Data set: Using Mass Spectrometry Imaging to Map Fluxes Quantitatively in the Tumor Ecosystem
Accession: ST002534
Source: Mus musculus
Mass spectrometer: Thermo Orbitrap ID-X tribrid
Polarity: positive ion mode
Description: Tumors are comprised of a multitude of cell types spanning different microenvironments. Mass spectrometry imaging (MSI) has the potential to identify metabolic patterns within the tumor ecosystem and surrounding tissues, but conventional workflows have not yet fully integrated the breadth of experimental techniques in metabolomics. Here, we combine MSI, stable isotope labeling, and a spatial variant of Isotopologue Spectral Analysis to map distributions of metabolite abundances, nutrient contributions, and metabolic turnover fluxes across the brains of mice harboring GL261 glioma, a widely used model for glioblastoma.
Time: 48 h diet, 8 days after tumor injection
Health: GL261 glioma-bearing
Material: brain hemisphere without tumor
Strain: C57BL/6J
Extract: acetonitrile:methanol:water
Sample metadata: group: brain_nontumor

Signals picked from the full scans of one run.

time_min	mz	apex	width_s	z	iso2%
13.68	468.705	3.4e3	12	-	-
13.68	544.713	2.8e3	14	-	-
13.68	598.682	2.6e3	10	-	-
13.68	130.050	2.5e3	16	-	-
13.68	103.131	2.3e3	8	-	-
13.68	90.055	2.2e3	24	-	-
13.72	542.715	6.8e3	16	-	-
13.72	163.133	5.0e3	35	-	-
13.72	350.818	4.3e3	18	-	-
13.72	146.165	3.0e3	43	-	-
13.72	650.646	2.8e3	14	-	-
13.72	328.788	2.7e3	16	-	-
13.72	178.879	2.2e3	14	-	-
13.72	100.024	2.1e3	22	-	-
13.75	179.060	4.8e3	30	-	-
13.75	214.924	3.9e3	24	-	-
13.75	250.047	3.6e3	24	-	-
13.75	162.009	2.5e3	46	-	-
13.75	74.060	2.4e3	24	-	-
13.78	250.051	3.3e4	28	-	-
13.78	466.803	1.3e4	20	-	-
13.78	504.759	8.8e3	16	-	-
13.78	526.741	7.7e3	20	-	-
13.78	103.956	7.6e3	28	-	-
13.78	80.049	6.4e3	16	-	-
13.78	103.075	5.5e3	26	-	-
13.78	334.844	4.0e3	14	-	-
13.78	468.801	3.1e3	12	-	-
13.78	297.922	2.7e3	18	-	-
13.78	388.762	2.6e3	12	-	-
13.82	428.847	1.8e4	16	-	-
13.82	488.785	1.3e4	12	-	-
13.82	178.975	7.9e3	10	-	-
13.82	510.767	7.2e3	12	-	-
13.82	277.972	4.6e3	26	-	-
13.82	318.829	3.9e3	12	-	-
13.82	115.087	3.3e3	12	-	-
13.82	642.767	3.3e3	8	-	-
13.82	334.831	3.2e3	12	-	-
13.82	452.805	3.0e3	22	-	-
13.82	470.803	2.9e3	12	-	-
13.82	548.723	2.8e3	20	-	-
13.82	90.055	2.6e3	30	-	-
13.82	216.925	2.5e3	28	-	-
13.82	350.806	2.4e3	14	-	-
13.82	372.788	2.1e3	16	-	-
13.85	214.927	3.7e4	30	-	-
13.85	212.092	3.6e4	12	-	-
13.85	450.829	1.9e4	10	-	-
13.85	312.850	8.3e3	14	-	-
13.85	292.904	5.8e3	12	-	-
13.85	296.876	5.1e3	22	-	-
13.85	199.180	4.7e3	55	-	-
13.85	125.071	4.6e3	36	-	-
13.85	604.811	4.5e3	12	-	-
13.85	105.954	3.9e3	26	-	-
13.85	97.991	3.8e3	20	-	-
13.85	494.793	3.5e3	10	-	-
13.85	314.886	3.4e3	18	-	-
13.85	114.055	3.2e3	46	-	-
13.89	412.873	3.6e4	14	-	-
13.89	258.891	2.7e4	8	-	-
13.89	434.855	1.8e4	14	-	-
13.89	472.811	1.6e4	10	-	-
13.89	131.118	1.3e4	26	-	-
13.89	588.837	1.2e4	12	-	-
13.89	275.988	1.2e4	131	-	-
13.89	112.050	1.1e4	10	-	-
13.89	235.913	1.1e4	14	-	-
13.89	432.847	1.1e4	8	-	-
13.89	390.891	1.1e4	14	-	-
13.89	626.792	9.8e3	10	-	-
13.89	114.091	8.9e3	26	-	-
13.89	177.975	8.7e3	18	-	-
13.89	81.044	8.4e3	18	-	-
13.89	434.845	8.4e3	8	-	-
13.89	141.051	7.8e3	12	-	-
13.89	648.775	7.7e3	10	-	-
13.89	566.855	7.6e3	12	-	-
13.89	414.849	7.5e3	22	-	-
13.89	454.829	7.4e3	20	-	-
13.89	492.785	7.2e3	8	-	-
13.89	612.782	7.1e3	16	-	-
13.89	234.077	6.8e3	48	-	-
13.89	104.070	6.7e3	12	-	-
13.89	274.894	6.5e3	18	-	-
13.89	436.831	6.5e3	22	-	-
13.89	88.076	6.4e3	14	-	-
13.89	456.837	6.4e3	16	-	-
13.89	118.086	6.2e3	8	-	-
13.89	188.070	5.9e3	24	-	-
13.89	130.967	5.6e3	56	-	-
13.89	298.845	5.6e3	8	-	-
13.89	302.854	5.6e3	8	-	-
13.89	318.858	5.4e3	6	-	-
13.89	686.731	5.4e3	8	-	-
13.89	476.811	5.2e3	14	-	-
13.89	200.957	4.9e3	10	-	-
13.89	590.800	4.9e3	16	-	-
13.89	173.081	4.6e3	40	-	-
13.89	113.107	4.6e3	12	-	-
13.89	200.128	4.6e3	14	-	-
13.89	171.149	4.6e3	60	-	-
13.89	155.070	4.5e3	12	-	-
13.89	414.863	4.4e3	40	-	-
13.89	295.934	4.3e3	26	-	-
13.89	123.040	4.1e3	14	-	-
13.89	126.066	4.0e3	22	-	-
13.89	109.076	3.9e3	71	-	-
13.89	159.061	3.5e3	18	-	-
13.92	610.819	5.6e3	16	-	-
13.92	128.953	5.1e3	12	-	-
13.95	280.873	6.9e3	16	-	-
13.95	220.932	6.9e3	10	-	-
13.95	139.018	4.7e3	28	-	-
13.95	164.067	3.5e3	22	-	-
13.95	634.764	2.9e3	20	-	-
13.95	412.863	2.8e3	10	-	-
13.95	218.940	2.1e3	119	-	-
13.98	158.959	1.6e4	18	-	-
13.98	190.107	7.4e3	16	-	-
13.98	145.985	4.1e3	8	-	-
13.98	96.044	4.1e3	56	-	-
13.98	97.991	4.1e3	12	-	-
13.98	126.055	3.8e3	40	-	-
13.98	91.054	3.2e3	10	-	-
13.98	632.801	2.9e3	18	-	-
13.98	110.060	2.9e3	12	-	-
13.98	151.096	2.8e3	20	-	-
13.98	427.378	2.7e3	14	-	-
13.98	112.076	2.6e3	16	-	-
13.98	786.782	2.4e3	22	-	-
13.98	612.796	2.4e3	14	-	-
13.98	764.800	2.1e3	10	-	-
13.98	456.827	2.0e3	16	-	-
14.02	235.966	3.7e4	123	-	-
14.02	259.966	2.6e4	119	-	-
14.02	270.148	1.1e4	72	-	-
14.02	128.953	1.0e4	14	-	-
14.02	131.118	8.7e3	14	-	-
14.02	112.051	7.3e3	10	-	-
14.02	88.076	7.1e3	14	-	-
14.02	100.076	6.6e3	22	-	-
14.02	116.002	6.2e3	28	-	-
14.02	83.060	5.5e3	10	-	-
14.02	116.071	5.0e3	18	-	-
14.02	132.102	4.5e3	34	-	-
14.02	163.133	4.4e3	14	-	-
14.02	111.055	4.4e3	46	-	-
14.02	100.024	3.9e3	22	-	-
14.02	113.107	3.8e3	10	-	-
14.02	152.082	3.7e3	22	-	-
14.02	125.071	3.7e3	16	-	-
14.02	172.116	3.6e3	14	-	-
14.02	102.055	3.5e3	14	-	-
14.02	281.948	3.4e3	113	-	-
14.02	118.065	2.7e3	10	-	-
14.02	127.050	2.3e3	50	-	-
14.02	70.065	2.1e3	24	-	-
14.05	176.967	3.2e4	24	-	-
14.05	198.950	2.4e4	18	-	-
14.05	130.159	1.4e4	103	-	-
14.05	103.956	6.6e3	12	-	-
14.05	198.949	5.4e3	18	-	-
14.05	99.055	5.1e3	26	-	-
14.05	164.067	3.9e3	10	-	-
14.05	132.077	3.6e3	10	-	-
14.05	115.087	3.3e3	14	-	-
14.05	143.039	3.3e3	22	-	-
14.05	104.037	3.2e3	20	-	-
14.05	203.139	3.2e3	42	-	-
14.05	75.100	2.8e3	32	-	-
14.05	182.077	2.7e3	70	-	-
14.05	126.091	2.5e3	83	-	-
14.05	74.060	2.4e3	8	-	-
14.05	124.076	2.2e3	22	-	-
14.08	98.984	3.5e4	66	-	-
14.08	141.051	7.4e3	14	-	-
14.08	202.925	6.2e3	50	-	-
14.08	264.899	6.0e3	46	-	-
14.08	80.049	5.9e3	22	-	-
14.08	95.060	4.9e3	30	-	-
14.08	72.081	4.9e3	26	-	-
14.08	120.024	4.5e3	24	-	-
14.08	134.012	3.8e3	26	-	-
14.08	126.066	2.5e3	14	-	-
14.08	69.033	2.3e3	20	-	-
14.08	107.060	2.1e3	20	-	-
14.08	193.143	2.0e3	85	-	-
14.08	462.845	2.0e3	62	-	-
14.12	158.154	6.4e3	26	-	-
14.12	139.018	4.5e3	8	-	-
14.12	102.055	4.0e3	10	-	-
14.15	112.051	1.0e4	28	-	-
14.15	770.809	3.8e3	70	-	-
14.15	130.050	3.4e3	18	-	-
14.15	297.970	2.0e3	28	-	-
14.18	352.928	1.7e4	32	-	-
14.18	398.875	1.7e4	121	-	-
14.18	277.972	8.6e3	24	-	-
14.18	220.932	7.8e3	28	-	-
14.18	103.956	7.7e3	8	-	-
14.18	191.091	6.1e3	48	-	-
14.18	97.991	4.4e3	20	-	-
14.18	374.910	4.2e3	26	-	-
14.18	195.088	3.9e3	10	-	-
14.18	235.963	3.4e3	111	-	-
14.18	132.065	3.0e3	44	-	-
14.18	352.922	2.5e3	18	-	-
14.18	638.809	2.4e3	32	-	-
14.18	103.131	2.0e3	20	-	-
14.22	88.076	5.5e3	12	-	-
14.22	173.081	3.5e3	14	-	-
14.22	100.024	2.8e3	16	-	-
14.22	500.830	2.2e3	36	-	-
14.25	121.086	9.5e3	107	-	-
14.25	132.102	4.3e3	18	-	-
14.28	163.133	5.3e3	20	-	-
14.28	134.012	4.3e3	22	-	-
14.28	145.985	4.2e3	20	-	-
14.28	151.096	3.7e3	26	-	-
14.28	116.143	3.0e3	40	-	-
14.32	190.107	7.4e3	12	-	-
14.32	157.028	7.0e3	24	-	-
14.32	86.060	6.8e3	26	-	-
14.32	161.050	6.8e3	42	-	-
14.32	596.821	6.4e3	117	-	-
14.32	116.002	5.8e3	46	-	-
14.32	103.075	5.8e3	12	-	-
14.32	83.060	5.6e3	18	-	-
14.32	139.018	5.6e3	60	-	-
14.32	120.024	5.5e3	16	-	-
14.32	89.060	5.4e3	32	-	-
14.32	116.070	4.7e3	16	-	-
14.32	280.914	4.2e3	105	-	-
14.32	99.055	3.8e3	12	-	-
14.32	86.096	3.7e3	58	-	-
14.32	111.055	3.7e3	8	-	-
14.32	198.001	3.4e3	46	-	-
14.32	137.050	3.4e3	30	-	-
14.32	111.092	3.0e3	8	-	-
14.32	110.060	2.7e3	18	-	-
14.32	100.112	2.4e3	18	-	-
14.35	191.091	5.0e3	14	-	-
14.35	352.925	4.7e3	42	-	-
14.35	159.061	4.3e3	22	-	-
14.35	125.071	4.3e3	14	-	-
14.35	159.113	3.7e3	24	-	-
14.35	147.113	3.4e3	18	-	-
14.35	132.065	3.1e3	79	-	-
14.35	199.956	2.6e3	117	-	-
14.35	118.065	2.5e3	16	-	-
14.35	375.920	2.1e3	50	-	-
14.35	107.070	2.0e3	44	-	-
14.38	277.972	8.5e3	44	-	-
14.38	199.180	4.4e3	50	-	-
14.38	144.066	4.4e3	28	-	-
14.38	113.107	3.9e3	30	-	-
14.38	123.100	3.4e3	14	-	-
14.38	331.954	2.4e3	14	-	-
14.38	189.123	2.3e3	54	-	-
14.38	149.023	2.3e3	56	-	-
14.38	166.086	2.2e3	102	-	-
14.38	636.801	2.1e3	58	-	-
14.41	72.081	4.6e3	28	-	-
14.41	147.113	3.8e3	24	-	-
14.41	280.993	3.0e3	60	-	-
14.41	151.087	2.1e3	143	-	-
14.41	120.081	2.1e3	48	-	-
14.45	91.029	8.6e3	22	-	-
14.45	80.049	6.5e3	10	-	-
14.45	86.060	6.4e3	10	-	-
14.45	83.060	5.3e3	12	-	-
14.45	123.080	4.6e3	22	-	-
14.45	125.071	4.5e3	46	-	-
14.45	126.055	4.2e3	14	-	-
14.45	100.039	2.9e3	38	-	-
14.48	131.118	1.0e4	26	-	-
14.48	95.060	4.7e3	16	-	-
14.48	123.040	4.6e3	22	-	-
14.48	164.067	4.2e3	32	-	-
14.48	86.096	3.2e3	14	-	-
14.48	232.929	2.2e3	22	-	-
14.51	114.091	7.7e3	26	-	-
14.51	84.044	5.6e3	36	-	-
14.51	143.040	4.1e3	28	-	-
14.51	102.055	3.7e3	20	-	-
14.51	100.024	3.3e3	12	-	-
14.51	91.054	2.7e3	8	-	-
14.55	103.956	7.1e3	20	-	-
14.55	202.228	5.6e3	14	-	-
14.55	220.932	4.7e3	14	-	-
14.55	139.123	4.5e3	30	-	-
14.55	89.060	4.4e3	10	-	-
14.55	111.055	4.3e3	16	-	-
14.55	130.050	4.0e3	26	-	-
14.55	130.086	3.8e3	54	-	-
14.55	111.092	3.5e3	22	-	-
14.55	116.143	3.1e3	12	-	-
14.55	136.076	3.0e3	60	-	-
14.55	118.086	2.7e3	34	-	-
14.55	132.077	2.2e3	48	-	-
14.55	104.107	2.1e3	46	-	-
14.58	158.154	6.8e3	22	-	-
14.58	88.076	5.6e3	16	-	-
14.58	80.049	5.5e3	12	-	-
14.58	170.118	4.7e3	46	-	-
14.58	103.075	4.7e3	24	-	-
14.58	163.133	4.3e3	18	-	-
14.58	137.046	3.5e3	40	-	-
14.58	331.954	2.3e3	81	-	-
14.58	112.039	2.2e3	38	-	-
14.58	400.244	2.1e3	50	-	-
14.58	418.871	2.0e3	24	-	-
14.61	159.061	5.3e3	26	-	-
14.61	134.012	4.1e3	20	-	-
14.61	151.096	3.5e3	44	-	-
14.61	115.087	3.1e3	18	-	-
14.65	173.477	1.1e4	46	-	-
14.65	126.055	4.7e3	14	-	-
14.65	123.040	4.0e3	12	-	-
14.65	151.061	3.9e3	50	-	-
14.65	155.070	3.1e3	68	-	-
14.65	168.102	2.3e3	64	-	-
14.65	520.816	2.2e3	99	-	-
14.68	103.956	7.6e3	8	-	-
14.68	123.100	4.3e3	16	-	-
14.71	574.827	1.5e4	121	-	-
14.71	161.050	9.6e3	18	-	-
14.71	99.055	4.3e3	24	-	-
14.71	143.040	4.2e3	42	-	-
14.71	115.087	3.4e3	12	-	-
14.75	74.096	2.6e4	22	1	-
14.75	352.928	1.9e4	40	-	-
14.75	121.965	1.1e4	44	-	-
14.75	574.839	1.1e4	115	-	-
14.75	130.966	6.2e3	8	-	-
14.75	137.050	4.1e3	8	-	-
14.75	110.060	3.4e3	32	-	-
14.75	259.962	2.3e3	14	-	-
14.75	149.023	2.3e3	26	-	-
14.75	636.788	2.2e3	30	-	-
14.75	202.177	2.1e3	12	-	-
14.78	100.076	9.1e3	54	-	-
14.78	95.060	5.2e3	22	-	-
14.78	123.080	4.9e3	28	-	-
14.78	97.991	3.6e3	32	-	-
14.78	278.906	3.0e3	76	-	-
14.78	152.057	2.8e3	36	-	-
14.78	794.754	2.5e3	70	-	-
14.81	236.950	2.2e4	125	-	-
14.81	202.180	1.6e4	81	-	-
14.81	112.051	9.1e3	32	-	-
14.81	393.920	9.1e3	119	-	-
14.81	131.118	8.3e3	12	-	-
14.81	88.076	8.3e3	22	-	-
14.81	103.956	8.3e3	26	-	-
14.81	239.967	7.5e3	129	-	-
14.81	120.024	7.4e3	32	-	-
14.81	202.228	5.9e3	16	-	-
14.81	80.049	5.3e3	12	-	-
14.81	84.044	4.9e3	14	-	-
14.81	139.123	4.8e3	48	-	-
14.81	159.113	4.6e3	56	-	-
14.81	170.118	4.0e3	12	-	-
14.81	105.954	3.8e3	42	-	-
14.81	147.113	3.7e3	8	-	-
14.81	99.055	3.7e3	10	-	-
14.81	100.024	3.6e3	8	-	-
14.81	188.070	3.5e3	16	-	-
14.81	206.154	3.4e3	22	-	-
14.81	74.060	3.2e3	12	-	-
14.81	126.066	3.0e3	40	-	-
14.81	278.980	2.9e3	72	-	-
14.81	198.001	2.9e3	24	-	-
14.81	435.930	2.8e3	34	-	-
14.81	127.050	2.6e3	32	-	-
14.81	594.831	2.4e3	119	-	-
14.81	111.080	2.3e3	89	-	-
14.81	196.133	2.3e3	80	-	-
14.81	152.071	2.2e3	22	-	-
14.81	149.060	2.0e3	34	-	-
14.85	193.998	4.8e4	94	-	-
14.85	123.055	4.3e4	32	-	-
14.85	550.881	2.6e4	123	-	-
14.85	528.899	2.2e4	119	-	-
14.85	376.893	2.1e4	119	-	-
14.85	552.845	1.7e4	119	-	-
14.85	552.857	1.3e4	113	-	-
14.85	114.091	8.8e3	30	-	-
14.85	91.029	8.3e3	22	-	-
14.85	86.060	8.0e3	22	-	-
14.85	726.845	8.0e3	115	-	-
14.85	157.029	7.3e3	32	-	-
14.85	83.060	6.2e3	30	-	-
14.85	116.071	5.8e3	36	-	-
14.85	72.081	5.8e3	10	-	-
14.85	102.055	5.0e3	54	-	-
14.85	173.081	5.0e3	38	-	-
14.85	728.808	4.9e3	75	-	-
